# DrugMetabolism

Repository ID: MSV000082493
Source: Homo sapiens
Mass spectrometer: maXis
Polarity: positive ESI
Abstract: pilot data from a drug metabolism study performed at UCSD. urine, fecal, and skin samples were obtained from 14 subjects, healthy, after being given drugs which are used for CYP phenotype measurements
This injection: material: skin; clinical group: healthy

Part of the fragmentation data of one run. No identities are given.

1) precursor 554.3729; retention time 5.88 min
554.3707; 100,
551.6254; 4,
133.0818; 4,
295.2272; 3,
277.2190; 3,
543.3785; 3,
471.3633; 3,
552.3855; 2,
177.1044; 2,
188.1003; 2,
543.8843; 2,
472.3716; 2,
89.0528; 1,
551.4673; 1

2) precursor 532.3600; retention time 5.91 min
532.3588; 100,
529.2781; 6,
473.3236; 6,
89.0545; 5,
133.0825; 4,
177.1097; 4,
361.1939; 3,
144.0738; 3,
417.2546; 3,
474.3130; 3,
521.3689; 2,
530.2830; 2,
85.0921; 2,
529.4034; 2

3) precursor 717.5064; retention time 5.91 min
186.1214; 100,
117.0863; 78,
215.1455; 77,
447.2927; 72,
244.1632; 69,
157.0999; 66,
505.3362; 64,
273.1865; 63,
175.1308; 63,
621.4247; 50,
715.5289; 48,
302.2086; 48,
233.1725; 36,
115.0715; 34

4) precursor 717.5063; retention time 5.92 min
215.1432; 100,
186.1230; 93,
273.1855; 66,
117.0858; 65,
244.1649; 65,
175.1313; 62,
447.2924; 50,
389.2530; 39,
621.4222; 35,
302.2087; 31,
505.3340; 30,
715.5323; 28,
157.0977; 28,
563.3822; 26

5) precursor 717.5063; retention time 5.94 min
186.1224; 100,
117.0857; 66,
215.1445; 59,
273.1862; 53,
389.2547; 47,
302.2073; 46,
244.1655; 44,
157.0995; 43,
175.1307; 38,
505.3365; 36,
447.2926; 33,
715.5314; 32,
233.1720; 31,
621.4199; 30

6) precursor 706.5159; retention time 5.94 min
175.1302; 100,
117.0864; 72,
233.1737; 62,
137.1027; 57,
204.1532; 45,
702.9540; 45,
108.0807; 37,
99.0756; 35,
262.1934; 34,
291.2145; 33,
166.1255; 33,
115.0704; 24,
703.4562; 24,
157.1196; 17

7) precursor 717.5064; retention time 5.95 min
186.1226; 100,
175.1308; 70,
117.0866; 65,
244.1650; 65,
273.1886; 64,
215.1439; 62,
185.1144; 53,
447.2902; 46,
99.0755; 39,
157.1009; 39,
302.2102; 39,
713.9720; 38,
157.1175; 37,
101.0907; 34

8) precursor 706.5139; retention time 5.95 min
175.1302; 100,
233.1718; 90,
117.0869; 85,
137.1043; 71,
108.0805; 60,
262.1930; 56,
204.1510; 49,
166.1243; 42,
99.0752; 38,
703.4547; 34,
157.1193; 31,
87.0388; 30,
101.0896; 30,
291.2191; 28

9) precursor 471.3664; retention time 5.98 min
471.3630; 100,
469.3423; 9,
195.1380; 6,
287.1906; 4,
179.0568; 4,
430.3708; 4,
468.3934; 4,
106.0472; 4,
299.2543; 4,
305.2058; 4,
411.3700; 4,
109.0948; 3,
189.9958; 3,
307.1133; 3

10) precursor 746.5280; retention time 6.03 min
186.1215; 100,
215.1451; 70,
117.0870; 54,
244.1656; 53,
273.1872; 45,
447.2960; 38,
389.2525; 36,
175.1277; 34,
621.4169; 33,
743.5634; 30,
737.5001; 29,
505.3345; 28,
448.2862; 27,
206.1395; 26

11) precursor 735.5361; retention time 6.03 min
733.5447; 100,
175.1320; 15,
233.1736; 15,
108.0811; 13,
117.0861; 13,
291.2132; 10,
137.1027; 8,
262.1952; 8,
115.0714; 7,
157.1205; 6,
204.1543; 6,
320.2370; 5,
166.1269; 4,
99.0749; 4

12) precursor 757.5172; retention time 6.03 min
757.5191; 100,
755.5649; 15,
755.0236; 4,
753.4841; 4,
175.1314; 4,
117.0863; 3,
754.5457; 3,
415.2297; 3,
87.0400; 3,
754.4766; 3,
337.0983; 3,
753.5410; 2,
244.1666; 2,
370.9993; 2

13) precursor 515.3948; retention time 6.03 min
515.3924; 100,
513.4133; 31,
513.3489; 11,
209.1122; 8,
459.3115; 7,
512.3420; 6,
403.2312; 6,
205.1930; 5,
512.0162; 5,
339.1138; 5,
249.0603; 4,
259.1010; 4,
442.0031; 4,
155.1745; 4

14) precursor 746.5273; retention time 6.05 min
175.1311; 100,
273.1891; 91,
215.1444; 91,
244.1653; 89,
447.2974; 88,
186.1223; 80,
117.0855; 71,
157.0988; 61,
505.3358; 52,
679.4644; 48,
233.1738; 46,
621.4189; 44,
563.3740; 43,
302.2057; 43

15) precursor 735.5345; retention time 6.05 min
175.1304; 100,
733.5458; 86,
233.1741; 77,
117.0859; 68,
108.0808; 56,
137.1022; 47,
204.1516; 34,
115.0705; 32,
262.1938; 31,
166.1225; 29,
87.0378; 27,
291.2145; 26,
101.0923; 19,
349.2577; 18

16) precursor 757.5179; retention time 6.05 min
757.5157; 100,
755.0385; 4,
755.5477; 3,
117.0880; 3,
186.1208; 3,
755.5909; 3,
302.2044; 2,
215.1419; 2,
755.4756; 2,
175.1336; 2,
505.3383; 2,
157.1188; 2,
754.5099; 2,
447.2893; 2

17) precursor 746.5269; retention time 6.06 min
186.1209; 100,
215.1420; 93,
244.1629; 90,
273.1858; 78,
117.0854; 74,
302.2062; 62,
175.1306; 54,
505.3319; 49,
115.0710; 38,
157.1166; 36,
389.2538; 36,
447.2966; 34,
331.2238; 32,
157.0998; 30

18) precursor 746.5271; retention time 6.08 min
117.0865; 100,
215.1442; 82,
186.1224; 79,
273.1857; 79,
244.1642; 68,
302.2054; 67,
447.2928; 61,
389.2532; 48,
175.1290; 46,
185.1152; 44,
563.3765; 43,
505.3402; 41,
621.4161; 37,
157.1190; 33

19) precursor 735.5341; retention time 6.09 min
233.1735; 100,
175.1316; 93,
117.0859; 65,
137.1028; 50,
166.1256; 40,
204.1526; 39,
262.1949; 37,
115.0702; 32,
291.2144; 31,
101.0907; 23,
108.0811; 22,
99.0739; 20,
195.1478; 19,
425.3120; 19

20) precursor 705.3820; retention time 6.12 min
705.3826; 100,
365.1333; 12,
702.5144; 4,
366.1388; 4,
703.4708; 3,
701.5029; 3,
703.5189; 2,
649.5503; 2,
117.0830; 2,
175.1336; 2,
233.1740; 2,
702.4503; 2,
221.1457; 1,
590.3666; 1

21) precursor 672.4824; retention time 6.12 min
117.0859; 100,
108.0814; 73,
175.1321; 65,
195.1483; 62,
447.2932; 62,
233.1693; 61,
99.0753; 53,
215.1445; 43,
186.1226; 41,
653.5067; 40,
115.0728; 40,
387.2385; 36,
81.0237; 36,
369.2284; 34

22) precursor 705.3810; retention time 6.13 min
705.3841; 100,
703.4675; 6,
585.4358; 6,
365.1348; 5,
702.5220; 4,
703.5278; 3,
625.4981; 3,
204.1466; 2,
702.4534; 2,
269.1854; 2,
175.1283; 2,
137.1026; 2,
703.5717; 2,
265.2189; 1

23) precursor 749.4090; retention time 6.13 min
749.4097; 100,
157.1002; 10,
117.0856; 8,
273.1836; 5,
215.1458; 5,
186.1193; 4,
87.0384; 4,
175.1300; 4,
737.5079; 4,
447.3040; 4,
629.4606; 3,
745.5265; 3,
115.0694; 3,
291.2161; 3

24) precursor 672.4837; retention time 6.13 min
117.0862; 100,
108.0810; 65,
175.1293; 62,
166.1250; 60,
115.0713; 58,
224.1730; 47,
244.1622; 46,
505.3293; 45,
99.0753; 40,
137.1040; 38,
101.0892; 36,
195.8003; 35,
447.2909; 33,
186.1226; 31

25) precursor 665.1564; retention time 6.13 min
175.1297; 100,
117.0856; 91,
662.3611; 63,
108.0818; 56,
661.3615; 54,
423.3647; 53,
233.1740; 49,
115.0705; 45,
291.2184; 40,
166.1251; 40,
137.1064; 39,
663.4548; 31,
87.0380; 30,
663.3625; 26

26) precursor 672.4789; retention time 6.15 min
175.1301; 100,
233.1744; 97,
117.0864; 90,
166.1247; 77,
195.1472; 50,
215.1458; 50,
108.0826; 49,
273.1892; 45,
115.0698; 39,
137.1053; 38,
291.2143; 35,
99.0756; 35,
447.2892; 33,
244.1615; 33

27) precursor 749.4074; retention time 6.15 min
749.4091; 100,
175.1329; 5,
747.4876; 3,
117.0843; 3,
747.5548; 3,
186.1230; 3,
746.5603; 3,
669.5231; 2,
629.4548; 2,
679.4518; 2,
337.1073; 2,
630.4651; 2,
331.2259; 2,
244.1608; 2

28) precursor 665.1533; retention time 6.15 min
175.1303; 100,
117.0867; 96,
108.0807; 55,
233.1724; 52,
661.3561; 41,
166.1264; 40,
662.3652; 34,
87.0393; 31,
115.0695; 30,
291.2164; 23,
663.3530; 21,
157.1178; 20,
663.4714; 20,
423.3643; 20

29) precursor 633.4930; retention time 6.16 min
187.0949; 100,
313.3071; 68,
255.2672; 64,
631.4516; 29,
175.1283; 21,
197.2245; 16,
127.1421; 15,
188.0934; 14,
559.4182; 13,
554.4648; 12,
85.0970; 12,
493.4121; 11,
117.0886; 11,
99.1133; 10

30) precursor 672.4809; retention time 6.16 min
117.0855; 100,
175.1305; 100,
166.1264; 94,
108.0825; 79,
215.1444; 78,
195.1461; 72,
137.1035; 64,
233.1742; 57,
99.0751; 56,
186.1238; 54,
115.0725; 49,
157.1211; 40,
291.2149; 39,
206.1353; 34
